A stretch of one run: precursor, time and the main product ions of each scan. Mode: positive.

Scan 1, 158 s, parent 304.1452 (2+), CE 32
397.1832 ... 487; 287.1351 ... 292; 183.1130 ... 999; 175.1193 ... 366; 157.1083 ... 368; 112.0870 ... 248; 84.0444 ... 460; 72.0808 ... 421; 70.0652 ... 699; 60.0558 ... 139

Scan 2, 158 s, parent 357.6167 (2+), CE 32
306.1158 ... 590; 297.6089 ... 304; 297.1111 ... 999; 284.5945 ... 554; 275.5880 ... 387; 261.5926 ... 348; 185.1028 ... 337; 110.0711 ... 303; 102.0551 ... 670; 84.0445 ... 783

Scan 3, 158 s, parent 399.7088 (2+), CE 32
399.7088 ... 720; 290.1608 ... 90; 216.1344 ... 102; 195.0856 ... 257; 147.0766 ... 231; 130.0501 ... 231; 129.1024 ... 303; 110.0714 ... 999; 84.0809 ... 156; 84.0445 ... 172

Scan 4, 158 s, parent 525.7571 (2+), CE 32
814.2908 ... 84; 652.2667 ... 56; 452.6805 ... 149; 253.0926 ... 65; 237.1347 ... 159; 209.1396 ... 326; 164.1178 ... 135; 138.0655 ... 43; 110.0713 ... 999

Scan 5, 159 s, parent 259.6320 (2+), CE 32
304.1613 ... 999; 242.1129 ... 201; 187.1076 ... 747; 152.0701 ... 247; 130.0501 ... 205; 127.0861 ... 204; 88.0391 ... 280; 85.0287 ... 395; 72.0807 ... 286; 70.0652 ... 197

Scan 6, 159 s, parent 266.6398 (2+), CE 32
367.2087 ... 412; 286.1513 ... 433; 244.1302 ... 385; 183.1130 ... 999; 129.1023 ... 739; 110.0713 ... 388; 102.0551 ... 381; 84.0445 ... 911; 72.0809 ... 544; 70.0652 ... 305

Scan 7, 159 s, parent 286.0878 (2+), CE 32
286.0867 ... 999; 269.9802 ... 181; 250.0670 ... 247; 227.1029 ... 268; 196.0931 ... 171; 157.1074 ... 351; 148.0520 ... 316; 112.0868 ... 262; 104.0266 ... 390; 70.0652 ... 609

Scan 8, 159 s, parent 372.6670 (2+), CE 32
501.2475 ... 327; 355.6382 ... 202; 216.0967 ... 207; 129.1027 ... 271; 116.0708 ... 743; 88.0397 ... 233; 87.0554 ... 416; 84.0804 ... 193; 84.0444 ... 290; 70.0654 ... 999

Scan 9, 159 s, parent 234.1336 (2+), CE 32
367.2103 ... 149; 216.1238 ... 221; 198.1130 ... 999; 188.1288 ... 378; 170.1178 ... 476; 152.1071 ... 411; 112.0873 ... 111; 102.0546 ... 137; 84.0444 ... 235; 70.0651 ... 135

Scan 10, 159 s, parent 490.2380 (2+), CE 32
490.2393 ... 399; 230.1142 ... 527; 193.0821 ... 999; 129.1031 ... 481; 119.0811 ... 637; 106.0501 ... 584; 84.0808 ... 594; 84.0445 ... 602; 74.0604 ... 515; 72.0809 ... 391

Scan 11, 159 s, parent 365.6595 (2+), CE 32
501.2415 ... 286; 185.0562 ... 172; 138.0540 ... 147; 129.1397 ... 147; 116.0706 ... 724; 110.0718 ... 289; 88.0393 ... 289; 87.0552 ... 403; 70.0653 ... 999; 70.0291 ... 272

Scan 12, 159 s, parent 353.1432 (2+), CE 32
683.2778 ... 180; 407.2003 ... 188; 346.8330 ... 202; 335.1110 ... 184; 312.1096 ... 239; 129.1020 ... 303; 111.0752 ... 180; 110.0717 ... 759; 84.0812 ... 239; 84.0442 ... 999

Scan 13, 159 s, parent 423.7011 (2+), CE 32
373.1730 ... 285; 262.1397 ... 410; 240.1341 ... 354; 187.0714 ... 724; 159.0766 ... 999; 141.0659 ... 744; 129.1023 ... 923; 102.0550 ... 391; 84.0808 ... 344; 84.0445 ... 339

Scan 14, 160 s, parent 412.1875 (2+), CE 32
403.1813 ... 336; 267.0585 ... 353; 244.1307 ... 232; 226.1194 ... 544; 129.1029 ... 583; 110.0718 ... 959; 84.0808 ... 527; 84.0441 ... 354; 72.0809 ... 999; 70.0287 ... 281

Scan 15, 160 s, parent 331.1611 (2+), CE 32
496.2468 ... 254; 468.2546 ... 177; 397.1801 ... 262; 367.2053 ... 310; 183.1131 ... 999; 130.0508 ... 188; 112.0869 ... 198; 102.0547 ... 533; 84.0445 ... 670; 72.0808 ... 289

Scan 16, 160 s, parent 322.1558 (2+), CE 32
496.2474 ... 241; 397.1838 ... 325; 367.2117 ... 354; 183.1131 ... 999; 148.0608 ... 172; 130.0503 ... 319; 112.0870 ... 244; 102.0550 ... 579; 84.0445 ... 727; 72.0809 ... 353

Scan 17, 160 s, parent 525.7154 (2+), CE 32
568.3335 ... 178; 503.7231 ... 365; 503.2230 ... 749; 431.2733 ... 288; 159.0763 ... 179; 129.1024 ... 269; 110.0715 ... 999; 101.0712 ... 179; 84.0808 ... 208; 84.0444 ... 229

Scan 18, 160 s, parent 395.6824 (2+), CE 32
373.1725 ... 428; 355.1617 ... 600; 337.1502 ... 278; 262.1391 ... 388; 240.1347 ... 354; 134.0448 ... 236; 129.1023 ... 999; 84.0809 ... 350; 84.0445 ... 596; 72.0809 ... 654

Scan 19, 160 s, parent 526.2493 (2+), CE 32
526.2495 ... 999; 503.7244 ... 137; 431.2729 ... 125; 284.6690 ... 75; 227.0654 ... 61; 129.1021 ... 93; 110.0715 ... 380; 101.0709 ... 84; 84.0809 ... 78; 84.0444 ... 94

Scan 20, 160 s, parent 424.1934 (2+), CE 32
661.3162 ... 299; 262.1396 ... 280; 240.1338 ... 221; 187.0714 ... 567; 159.0765 ... 999; 141.0659 ... 767; 129.1024 ... 552; 102.0550 ... 374; 84.0445 ... 290; 72.0809 ... 329

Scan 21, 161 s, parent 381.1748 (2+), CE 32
534.2504 ... 399; 381.1753 ... 488; 372.6606 ... 622; 304.1626 ... 546; 228.0979 ... 438; 175.1191 ... 461; 110.0715 ... 999; 84.0446 ... 361; 70.0651 ... 381; 60.0447 ... 317

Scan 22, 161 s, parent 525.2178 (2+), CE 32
525.2182 ... 119; 503.7236 ... 463; 503.2230 ... 999; 494.2175 ... 99; 429.6949 ... 107; 195.0876 ... 125; 159.0764 ... 215; 129.1023 ... 219; 110.0715 ... 477; 84.0808 ... 193

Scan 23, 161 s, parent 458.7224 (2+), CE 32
637.2771 ... 210; 636.7842 ... 252; 458.7242 ... 881; 187.0721 ... 146; 129.1024 ... 729; 110.0721 ... 396; 84.0807 ... 322; 84.0448 ... 189; 72.0810 ... 999; 70.0652 ... 758

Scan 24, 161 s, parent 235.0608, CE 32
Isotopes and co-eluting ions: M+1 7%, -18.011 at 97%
235.0596 ... 999; 199.1150 ... 35; 189.0424 ... 30; 102.0541 ... 50; 84.0439 ... 37; 75.8754 ... 25; 70.0649 ... 43

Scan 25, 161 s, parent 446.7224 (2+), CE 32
869.3681 ... 572; 683.2919 ... 454; 568.2699 ... 999; 435.2328 ... 681; 419.1380 ... 355; 324.1639 ... 483; 324.0804 ... 738; 147.0765 ... 537; 84.0806 ... 547; 84.0449 ... 574

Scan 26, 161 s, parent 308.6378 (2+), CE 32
502.1875 ... 230; 501.2169 ... 257; 387.1584 ... 262; 386.2061 ... 133; 272.1355 ... 107; 255.1119 ... 104; 251.5970 ... 276; 116.0708 ... 696; 70.0653 ... 999; 70.0289 ... 355

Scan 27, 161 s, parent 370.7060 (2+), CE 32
370.7059 ... 779; 314.1656 ... 197; 266.1242 ... 226; 249.0991 ... 133; 155.0929 ... 211; 129.1024 ... 268; 110.0714 ... 999; 87.0554 ... 132; 86.0965 ... 376; 84.0808 ... 153

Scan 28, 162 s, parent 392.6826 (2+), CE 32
629.2929 ... 59; 392.6829 ... 999; 369.6811 ... 65; 335.6700 ... 93; 335.1695 ... 344; 239.1504 ... 62; 187.1079 ... 211; 156.0770 ... 498; 110.0715 ... 747; 72.0808 ... 96

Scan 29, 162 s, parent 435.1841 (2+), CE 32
683.2982 ... 205; 435.1831 ... 999; 342.1501 ... 112; 324.0782 ... 139; 187.0717 ... 198; 159.0766 ... 432; 141.0659 ... 373; 129.1024 ... 181; 124.0398 ... 113; 102.0551 ... 199

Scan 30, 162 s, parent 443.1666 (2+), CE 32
443.1666 ... 999; 385.6514 ... 172; 376.6473 ... 205; 350.1349 ... 223; 292.6216 ... 130; 284.1089 ... 97; 283.6161 ... 187; 226.1030 ... 150; 159.0768 ... 138; 141.0660 ... 147

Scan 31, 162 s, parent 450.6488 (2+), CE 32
442.1472 ... 390; 384.6341 ... 503; 358.1210 ... 303; 187.0717 ... 816; 159.0766 ... 999; 141.0659 ... 744; 129.1026 ... 439; 102.0549 ... 429; 84.0809 ... 577; 84.0445 ... 403

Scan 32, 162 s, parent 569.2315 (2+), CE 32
901.3274 ... 89; 569.2325 ... 706; 560.7207 ... 73; 516.7100 ... 94; 452.6800 ... 104; 253.0928 ... 77; 237.1346 ... 203; 209.1400 ... 352; 164.1183 ... 121; 110.0715 ... 999

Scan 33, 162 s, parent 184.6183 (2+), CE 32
269.1603 ... 143; 251.1535 ... 78; 170.9982 ... 119; 166.0535 ... 121; 156.0773 ... 999; 144.9984 ... 116; 110.0717 ... 270; 86.0972 ... 86; 72.0809 ... 827; 55.0548 ... 97

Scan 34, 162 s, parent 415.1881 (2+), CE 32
415.1879 ... 445; 406.6763 ... 262; 262.1400 ... 324; 240.1341 ... 321; 159.0764 ... 384; 141.0658 ... 310; 129.1023 ... 999; 84.0808 ... 418; 84.0444 ... 392; 72.0808 ... 395

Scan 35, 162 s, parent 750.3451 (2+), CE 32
985.4757 ... 37; 750.3478 ... 999; 741.8420 ... 54; 741.3461 ... 43; 733.3959 ... 49; 643.2946 ... 91; 493.2503 ... 37; 215.1024 ... 49; 129.1026 ... 53; 110.0714 ... 101

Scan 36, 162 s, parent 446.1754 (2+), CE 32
869.3701 ... 156; 683.2889 ... 99; 568.2710 ... 253; 446.1747 ... 999; 435.2319 ... 149; 419.1341 ... 147; 324.1641 ... 96; 324.0796 ... 176; 110.0713 ... 109; 84.0807 ... 126

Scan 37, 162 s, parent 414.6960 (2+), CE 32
406.6747 ... 228; 406.1809 ... 274; 355.1615 ... 231; 262.1401 ... 372; 240.1342 ... 309; 159.0762 ... 291; 129.1023 ... 999; 84.0808 ... 463; 84.0444 ... 408; 72.0808 ... 341

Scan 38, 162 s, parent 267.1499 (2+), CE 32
367.2092 ... 428; 304.1609 ... 325; 286.1501 ... 442; 249.0966 ... 354; 183.1129 ... 999; 129.1028 ... 410; 110.0716 ... 445; 102.0550 ... 356; 84.0444 ... 782; 72.0809 ... 474

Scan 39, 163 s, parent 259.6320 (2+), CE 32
304.1615 ... 999; 286.1513 ... 255; 187.1078 ... 876; 152.0708 ... 217; 127.0865 ... 284; 88.0395 ... 330; 85.0285 ... 333; 84.0808 ... 270; 72.0809 ... 324; 70.0652 ... 217

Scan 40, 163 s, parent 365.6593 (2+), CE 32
616.2478 ... 123; 501.2386 ... 291; 386.2148 ... 121; 185.0536 ... 162; 138.0550 ... 140; 116.0707 ... 801; 88.0396 ... 116; 87.0554 ... 234; 70.0653 ... 999; 70.0289 ... 409

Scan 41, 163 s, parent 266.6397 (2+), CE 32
367.2101 ... 356; 304.1607 ... 253; 286.1493 ... 380; 249.0950 ... 262; 183.1126 ... 999; 129.1024 ... 418; 110.0716 ... 385; 102.0552 ... 324; 84.0446 ... 685; 72.0810 ... 457

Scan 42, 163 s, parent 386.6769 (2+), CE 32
373.1734 ... 365; 355.1609 ... 501; 337.1509 ... 268; 262.1396 ... 352; 258.1451 ... 249; 240.1351 ... 340; 129.1024 ... 999; 84.0808 ... 352; 84.0445 ... 354; 72.0809 ... 654

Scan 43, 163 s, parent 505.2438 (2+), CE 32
568.3321 ... 82; 505.2434 ... 124; 483.7510 ... 427; 483.2496 ... 999; 431.2746 ... 76; 270.1079 ... 66; 159.0766 ... 167; 129.1021 ... 66; 110.0717 ... 183; 84.0445 ... 60

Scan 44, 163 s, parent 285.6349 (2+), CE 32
415.1924 ... 171; 387.1993 ... 201; 285.6353 ... 959; 241.1290 ... 124; 209.0452 ... 113; 156.0771 ... 451; 110.0715 ... 999; 84.0444 ... 114; 70.0652 ... 229; 60.0557 ... 123

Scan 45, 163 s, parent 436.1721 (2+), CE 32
684.2991 ... 372; 418.1591 ... 266; 324.0793 ... 340; 187.0716 ... 543; 159.0766 ... 999; 141.0658 ... 867; 129.1025 ... 542; 102.0550 ... 508; 84.0805 ... 311; 84.0445 ... 409

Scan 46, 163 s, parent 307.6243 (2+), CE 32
502.1617 ... 62; 501.1572 ... 332; 386.1274 ... 89; 368.1243 ... 72; 271.1038 ... 204; 253.0909 ... 103; 156.0772 ... 48; 110.0714 ... 484; 86.0964 ... 999; 69.0701 ... 92

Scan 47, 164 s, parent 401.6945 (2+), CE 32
488.1277 ... 236; 133.4600 ... 209; 130.0499 ... 270; 129.1024 ... 999; 110.0720 ... 983; 84.0811 ... 764; 84.0451 ... 405; 72.0808 ... 918; 70.0656 ... 370; 64.2786 ... 229

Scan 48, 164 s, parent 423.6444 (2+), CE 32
661.3123 ... 438; 262.1395 ... 297; 240.1365 ... 257; 187.0711 ... 579; 159.0762 ... 999; 141.0659 ... 736; 129.1019 ... 479; 102.0558 ... 285; 84.0452 ... 290; 72.0811 ... 254

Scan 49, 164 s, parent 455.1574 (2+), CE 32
437.1447 ... 310; 428.6364 ... 206; 428.1397 ... 526; 419.6410 ... 412; 419.1372 ... 999; 410.1300 ... 368; 401.1281 ... 184; 129.1040 ... 266; 110.0718 ... 309; 84.0810 ... 270

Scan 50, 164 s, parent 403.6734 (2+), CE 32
403.6716 ... 999; 346.1626 ... 192; 335.1440 ... 166; 274.1866 ... 194; 239.1520 ... 108; 156.0756 ... 102; 129.1040 ... 131; 110.0718 ... 448; 84.0446 ... 153; 72.0809 ... 139

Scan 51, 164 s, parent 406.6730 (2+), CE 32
406.6723 ... 909; 398.1674 ... 385; 397.6672 ... 800; 129.1022 ... 826; 120.0809 ... 307; 110.0715 ... 999; 102.0549 ... 327; 84.0808 ... 440; 84.0444 ... 664; 72.0810 ... 455

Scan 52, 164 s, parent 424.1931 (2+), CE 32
661.3196 ... 430; 262.1383 ... 328; 240.1345 ... 282; 187.0719 ... 684; 159.0765 ... 999; 141.0661 ... 818; 129.1022 ... 599; 102.0549 ... 380; 84.0443 ... 233; 72.0807 ... 363

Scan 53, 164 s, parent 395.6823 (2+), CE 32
373.1711 ... 580; 355.1628 ... 664; 337.1479 ... 255; 262.1390 ... 482; 240.1321 ... 399; 239.1496 ... 252; 129.1022 ... 999; 84.0811 ... 266; 84.0446 ... 524; 72.0808 ... 668

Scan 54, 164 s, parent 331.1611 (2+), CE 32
496.2524 ... 343; 468.2578 ... 230; 397.1800 ... 317; 367.2081 ... 358; 183.1129 ... 999; 130.0499 ... 296; 129.1021 ... 283; 102.0551 ... 631; 84.0445 ... 739; 72.0808 ... 465

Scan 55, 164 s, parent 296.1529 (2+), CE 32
468.2470 ... 280; 299.0628 ... 272; 292.6236 ... 240; 226.1137 ... 274; 129.1025 ... 999; 106.0500 ... 957; 86.0966 ... 470; 84.0807 ... 287; 84.0445 ... 756; 60.0448 ... 287

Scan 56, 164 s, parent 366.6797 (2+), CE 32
546.2894 ... 609; 258.1451 ... 279; 187.0714 ... 580; 159.0766 ... 999; 141.0658 ... 830; 129.1024 ... 322; 124.0393 ... 222; 102.0552 ... 394; 84.0445 ... 310; 72.0808 ... 382

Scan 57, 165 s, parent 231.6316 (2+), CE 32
347.2282 ... 257; 244.1294 ... 151; 226.1187 ... 196; 198.1235 ... 133; 129.1023 ... 999; 106.0499 ... 500; 86.0965 ... 367; 84.0808 ... 271; 70.0289 ... 551; 60.0447 ... 242

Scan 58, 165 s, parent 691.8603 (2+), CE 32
1036.4893 ... 70; 691.8613 ... 999; 639.3395 ... 50; 582.7982 ... 42; 518.7477 ... 55; 347.2293 ... 70; 244.0881 ... 43; 133.0608 ... 68; 129.1022 ... 153; 110.0713 ... 98

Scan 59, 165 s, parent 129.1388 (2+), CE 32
129.1385 ... 536; 115.0143 ... 181; 112.1122 ... 831; 84.0808 ... 600; 84.0444 ... 999; 83.0691 ... 114; 83.0502 ... 138; 70.0656 ... 63; 68.9972 ... 197; 58.0654 ... 88

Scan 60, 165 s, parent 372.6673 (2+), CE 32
501.2433 ... 154; 240.1358 ... 383; 239.1507 ... 232; 129.1024 ... 999; 116.0708 ... 283; 88.0397 ... 148; 87.0555 ... 142; 84.0808 ... 203; 84.0448 ... 132; 70.0652 ... 475

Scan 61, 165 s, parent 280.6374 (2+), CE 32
299.0617 ... 999; 283.0302 ... 168; 266.9981 ... 56; 265.0201 ... 72

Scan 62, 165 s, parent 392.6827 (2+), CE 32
392.6823 ... 999; 369.6812 ... 59; 335.6702 ... 93; 335.1698 ... 312; 241.1322 ... 51; 239.1504 ... 59; 187.1071 ... 175; 156.0770 ... 436; 110.0714 ... 662; 72.0807 ... 68

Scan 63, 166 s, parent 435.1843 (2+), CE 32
683.2977 ... 205; 435.1844 ... 999; 324.0785 ... 153; 187.0702 ... 176; 159.0763 ... 434; 141.0659 ... 328; 129.1023 ... 180; 102.0546 ... 133; 84.0806 ... 183; 84.0442 ... 141

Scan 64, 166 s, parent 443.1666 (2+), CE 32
443.1662 ... 999; 385.6498 ... 114; 376.6475 ... 236; 350.1378 ... 196; 283.6159 ... 157; 226.1032 ... 109; 159.0760 ... 123; 141.0652 ... 98; 110.0717 ... 194; 84.0800 ... 103

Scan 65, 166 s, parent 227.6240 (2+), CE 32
269.1606 ... 526; 210.9903 ... 198; 210.5972 ... 207; 201.9234 ... 194; 183.9123 ... 772; 182.1175 ... 394; 156.0769 ... 999; 124.0394 ... 694; 110.0716 ... 327; 99.0557 ... 353

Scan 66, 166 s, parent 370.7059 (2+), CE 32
370.7061 ... 905; 314.1655 ... 159; 266.1255 ... 234; 220.9985 ... 214; 155.0937 ... 191; 129.1024 ... 288; 110.0715 ... 999; 87.0556 ... 151; 86.0965 ... 310; 84.0808 ... 150

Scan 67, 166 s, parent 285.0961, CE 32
153.0592 ... 999; 152.0568 ... 919

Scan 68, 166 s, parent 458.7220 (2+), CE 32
637.2729 ... 241; 579.7625 ... 155; 458.7224 ... 999; 240.1359 ... 152; 129.1024 ... 705; 110.0725 ... 299; 84.0806 ... 254; 84.0450 ... 128; 72.0809 ... 603; 70.0653 ... 866

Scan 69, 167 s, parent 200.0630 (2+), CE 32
201.9227 ... 227; 183.9127 ... 775; 182.1173 ... 214; 173.5681 ... 640; 164.5628 ... 999; 151.5551 ... 208; 144.0654 ... 280; 128.1070 ... 312; 98.0967 ... 693; 86.0964 ... 304

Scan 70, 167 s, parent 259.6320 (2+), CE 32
304.1611 ... 999; 286.1499 ... 256; 187.1079 ... 778; 152.0706 ... 220; 127.0861 ... 328; 88.0395 ... 296; 85.0287 ... 421; 84.0809 ... 313; 72.0808 ... 358; 70.0654 ... 257

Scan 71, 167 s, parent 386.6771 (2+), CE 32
373.1709 ... 380; 372.1881 ... 187; 355.1606 ... 307; 337.1502 ... 486; 262.1396 ... 249; 240.1336 ... 266; 129.1022 ... 999; 84.0809 ... 270; 84.0445 ... 194; 72.0808 ... 558

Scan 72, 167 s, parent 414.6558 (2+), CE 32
414.6557 ... 559; 406.1506 ... 387; 405.6508 ... 999; 396.6458 ... 241; 348.1376 ... 509; 339.6236 ... 346; 339.1322 ... 435; 226.1024 ... 289; 84.0806 ... 219; 84.0444 ... 219

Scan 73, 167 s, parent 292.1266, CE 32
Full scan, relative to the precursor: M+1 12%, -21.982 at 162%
292.1289 ... 999; 247.1053 ... 763; 231.1099 ... 105; 160.0304 ... 484; 159.0279 ... 442

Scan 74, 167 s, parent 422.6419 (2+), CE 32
422.6429 ... 473; 414.1358 ... 349; 413.6365 ... 999; 405.1234 ... 385; 404.6302 ... 638; 347.1190 ... 422; 129.1022 ... 480; 102.0552 ... 417; 84.0810 ... 964; 84.0445 ... 698

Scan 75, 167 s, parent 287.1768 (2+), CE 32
287.1775 ... 999; 248.6480 ... 76; 231.1362 ... 127; 230.6351 ... 601; 222.6572 ... 78; 221.6299 ... 95; 175.1194 ... 75; 86.0964 ... 125; 84.0444 ... 117; 70.0653 ... 110

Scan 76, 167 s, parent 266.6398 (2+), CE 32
367.2118 ... 327; 304.1591 ... 264; 286.1503 ... 380; 183.1131 ... 999; 129.1018 ... 296; 110.0713 ... 233; 102.0552 ... 320; 84.0445 ... 702; 72.0807 ... 416; 70.0653 ... 282

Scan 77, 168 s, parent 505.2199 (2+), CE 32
805.3629 ... 245; 483.2509 ... 263; 403.1842 ... 320; 210.1126 ... 235; 187.0714 ... 722; 159.0764 ... 999; 141.0658 ... 703; 102.0549 ... 349; 84.0441 ... 313; 72.0809 ... 341

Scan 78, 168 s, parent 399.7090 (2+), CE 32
399.7063 ... 749; 267.9887 ... 368; 223.9623 ... 373; 195.0880 ... 205; 147.0762 ... 213; 130.0501 ... 183; 129.1026 ... 280; 110.0714 ... 999; 84.0805 ... 177; 84.0445 ... 225

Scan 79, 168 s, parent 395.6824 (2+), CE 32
373.1738 ... 459; 355.1615 ... 265; 337.1493 ... 408; 262.1397 ... 336; 240.1337 ... 330; 227.0652 ... 258; 129.1027 ... 999; 84.0809 ... 271; 84.0447 ... 335; 72.0809 ... 475

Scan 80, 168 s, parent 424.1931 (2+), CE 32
661.3175 ... 363; 262.1387 ... 263; 187.0720 ... 559; 159.0765 ... 999; 141.0661 ... 749; 129.1025 ... 595; 124.0395 ... 223; 102.0553 ... 356; 84.0444 ... 262; 72.0809 ... 368

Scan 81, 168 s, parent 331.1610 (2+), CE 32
496.2511 ... 303; 433.2080 ... 200; 397.1826 ... 281; 367.2079 ... 323; 183.1130 ... 999; 130.0498 ... 263; 102.0549 ... 614; 84.0444 ... 732; 72.0808 ... 315; 70.0653 ... 231

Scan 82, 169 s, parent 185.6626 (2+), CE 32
158.1177 ... 758; 144.0654 ... 99; 138.0550 ... 87; 129.1388 ... 290; 126.0551 ... 461; 112.1122 ... 999; 86.0964 ... 84; 85.0760 ... 194; 84.0809 ... 89; 84.0444 ... 133

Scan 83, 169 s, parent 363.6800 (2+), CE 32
346.1617 ... 161; 251.1502 ... 476; 241.0819 ... 280; 223.1554 ... 441; 178.1340 ... 146; 147.0766 ... 766; 130.0500 ... 728; 110.0714 ... 799; 101.0710 ... 220; 84.0445 ... 999

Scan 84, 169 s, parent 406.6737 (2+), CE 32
417.5592 ... 294; 383.6869 ... 380; 129.1023 ... 839; 110.0717 ... 598; 106.0500 ... 440; 88.0394 ... 341; 87.0554 ... 549; 86.0965 ... 999; 84.0808 ... 543; 84.0445 ... 751

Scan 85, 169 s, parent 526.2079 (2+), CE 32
815.2767 ... 54; 453.1721 ... 84; 431.2715 ... 46; 253.0940 ... 82; 237.1351 ... 168; 209.1397 ... 262; 164.1179 ... 117; 138.0657 ... 54; 110.0714 ... 999; 84.0443 ... 52

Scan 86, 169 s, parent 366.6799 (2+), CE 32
546.2879 ... 472; 258.1446 ... 351; 187.0713 ... 562; 159.0766 ... 999; 141.0660 ... 742; 129.1022 ... 372; 124.0392 ... 185; 102.0550 ... 385; 84.0445 ... 324; 72.0809 ... 355

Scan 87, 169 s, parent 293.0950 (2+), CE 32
293.0930 ... 349; 284.5878 ... 520; 284.0895 ... 983; 261.5797 ... 505; 228.5736 ... 740; 206.0642 ... 999; 205.5707 ... 602; 183.0604 ... 450; 102.0551 ... 524; 84.0445 ... 879

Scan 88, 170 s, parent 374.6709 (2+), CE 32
611.2762 ... 131; 498.1913 ... 260; 483.2188 ... 72; 374.6708 ... 882; 370.1333 ... 77; 251.1502 ... 194; 223.1552 ... 256; 178.1343 ... 108; 138.0665 ... 60; 110.0714 ... 999

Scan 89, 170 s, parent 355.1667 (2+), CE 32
434.2141 ... 146; 346.1604 ... 196; 251.1501 ... 409; 241.0820 ... 358; 223.1557 ... 356; 136.0758 ... 148; 130.0501 ... 288; 110.0714 ... 878; 102.0553 ... 160; 84.0444 ... 999

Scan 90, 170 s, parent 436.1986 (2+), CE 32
629.2902 ... 93; 436.1988 ... 999; 427.1927 ... 200; 392.6801 ... 76; 383.6776 ... 174; 378.6857 ... 179; 370.1781 ... 108; 369.6797 ... 327; 187.1079 ... 156; 110.0714 ... 768

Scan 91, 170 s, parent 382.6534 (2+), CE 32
382.6535 ... 999; 374.1417 ... 258; 360.1426 ... 431; 318.6243 ... 248; 296.1187 ... 217; 295.6221 ... 473; 280.6149 ... 218; 110.0713 ... 267; 101.0710 ... 180; 84.0445 ... 547

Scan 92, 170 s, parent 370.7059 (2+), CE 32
370.7058 ... 663; 266.1241 ... 195; 242.1863 ... 999; 213.2072 ... 428; 129.1386 ... 908; 129.1039 ... 250; 112.1123 ... 708; 110.0715 ... 917; 86.0965 ... 321; 85.0759 ... 432

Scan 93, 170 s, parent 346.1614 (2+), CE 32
346.1614 ... 253; 337.6496 ... 224; 310.1036 ... 222; 251.1501 ... 409; 241.0814 ... 334; 223.1548 ... 361; 130.0495 ... 281; 110.0714 ... 999; 86.0966 ... 230; 84.0445 ... 681

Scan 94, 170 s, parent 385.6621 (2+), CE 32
748.3302 ... 124; 620.2739 ... 74; 492.2219 ... 73; 385.6607 ... 999; 377.1409 ... 94; 376.6454 ... 86; 254.0877 ... 126; 110.0714 ... 191; 84.0802 ... 85; 84.0440 ... 101

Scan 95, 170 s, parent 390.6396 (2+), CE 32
339.6289 ... 62; 339.1261 ... 137; 303.6067 ... 52; 288.6025 ... 95; 244.0923 ... 68; 196.0621 ... 56; 149.0243 ... 49; 112.0506 ... 999; 110.0719 ... 64; 84.0445 ... 60

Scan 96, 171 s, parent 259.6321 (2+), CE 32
304.1600 ... 92; 201.0759 ... 182; 187.1079 ... 79; 144.1020 ... 87; 117.0549 ... 105; 99.0442 ... 160; 85.0285 ... 999; 60.0811 ... 125

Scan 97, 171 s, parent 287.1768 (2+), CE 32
270.9767 ... 198; 230.6366 ... 999; 129.1026 ... 372; 106.0506 ... 268; 100.0763 ... 148; 86.0971 ... 304; 84.0809 ... 228; 84.0444 ... 444; 72.0811 ... 288; 70.0651 ... 234

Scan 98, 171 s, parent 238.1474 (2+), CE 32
374.2386 ... 171; 344.1947 ... 176; 230.1502 ... 235; 132.1018 ... 133; 129.1023 ... 581; 86.0965 ... 999; 84.0810 ... 325; 84.0444 ... 294; 74.0601 ... 466; 56.0497 ... 141

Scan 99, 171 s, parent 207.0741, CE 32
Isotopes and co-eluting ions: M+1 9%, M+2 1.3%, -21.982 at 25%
207.0739 ... 999; 192.9706 ... 5; 178.9571 ... 7; 165.0077 ... 5; 146.9676 ... 5; 128.9858 ... 5; 104.1070 ... 10; 84.9599 ... 9

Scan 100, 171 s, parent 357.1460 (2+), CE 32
599.2092 ... 147; 598.2228 ... 107; 387.1634 ... 116; 255.1079 ... 117; 116.0706 ... 583; 110.0715 ... 141; 88.0393 ... 106; 84.0806 ... 88; 70.0652 ... 999; 70.0289 ... 155

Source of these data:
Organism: Homo sapiens
Mass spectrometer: Thermo Q Exactive HF-X Orbitrap
Study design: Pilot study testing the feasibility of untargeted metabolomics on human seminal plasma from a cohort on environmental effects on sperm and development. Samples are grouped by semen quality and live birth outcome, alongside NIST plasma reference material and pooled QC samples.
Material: seminal plasma
Clinical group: normal semen quality
Birth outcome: Not-live birth
Sample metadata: seminal quality: NSQ
Data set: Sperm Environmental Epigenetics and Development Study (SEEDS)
